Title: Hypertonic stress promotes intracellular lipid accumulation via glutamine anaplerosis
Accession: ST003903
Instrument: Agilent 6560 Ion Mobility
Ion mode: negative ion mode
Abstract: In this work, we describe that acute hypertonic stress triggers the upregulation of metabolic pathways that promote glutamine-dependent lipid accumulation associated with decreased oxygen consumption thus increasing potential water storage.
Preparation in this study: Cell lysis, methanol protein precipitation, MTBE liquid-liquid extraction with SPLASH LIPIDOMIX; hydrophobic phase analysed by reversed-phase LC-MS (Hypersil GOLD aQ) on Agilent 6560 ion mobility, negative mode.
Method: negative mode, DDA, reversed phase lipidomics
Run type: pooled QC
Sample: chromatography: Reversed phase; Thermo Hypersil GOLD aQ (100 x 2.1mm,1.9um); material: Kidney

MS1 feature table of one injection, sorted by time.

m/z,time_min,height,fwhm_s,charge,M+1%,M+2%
807.0462,20.97,3.9e3,61,-,-,-
491.0191,20.97,3.7e3,18,-,-,-
713.0381,20.97,3.6e3,69,-,-,-
463.0178,20.97,3.6e3,17,-,-,-
809.0465,20.97,3.4e3,72,-,-,-
789.0484,20.98,3.7e3,26,-,-,-
473.0179,20.98,3.6e3,7,-,-,-
761.0393,20.98,3.5e3,15,-,-,-
276.9942,21.00,4.1e3,19,-,-,-
791.0460,21.00,3.9e3,109,-,-,-
579.0304,21.00,3.8e3,18,-,-,-
273.0123,21.00,3.7e3,19,-,-,-
469.0236,21.02,4.6e3,9,-,-,-
551.0272,21.02,4.2e3,71,-,-,-
379.0080,21.02,4.1e3,35,-,-,-
593.0281,21.02,4.1e3,37,-,-,-
527.0208,21.02,4.1e3,16,-,-,-
739.0410,21.02,4.0e3,58,-,-,-
567.0215,21.02,4.0e3,59,-,-,-
381.0119,21.02,3.8e3,12,-,-,-
655.0364,21.02,3.7e3,34,-,-,-
749.0487,21.02,3.5e3,7,-,-,-
259.1185,21.02,3.5e3,90,-,-,-
617.0277,21.02,3.4e3,31,-,-,-
873.0523,21.02,3.3e3,17,-,-,-
1013.0639,21.02,3.3e3,283,-,-,-
525.0217,21.02,3.3e3,10,-,-,-
337.0075,21.03,4.4e3,14,-,-,-
681.0350,21.03,4.0e3,61,-,-,-
535.0178,21.03,3.7e3,4,-,-,-
489.0206,21.03,3.7e3,13,-,-,-
765.0446,21.03,3.6e3,56,-,-,-
605.0317,21.05,4.8e3,110,-,-,-
759.0416,21.05,4.3e3,69,-,-,-
441.0098,21.05,4.2e3,28,-,-,-
521.0226,21.05,3.9e3,26,-,-,-
471.0198,21.05,3.6e3,20,-,-,-
461.0174,21.05,3.5e3,33,-,-,-
367.0106,21.06,4.1e3,20,-,-,-
455.0154,21.08,5.8e3,165,-,-,-
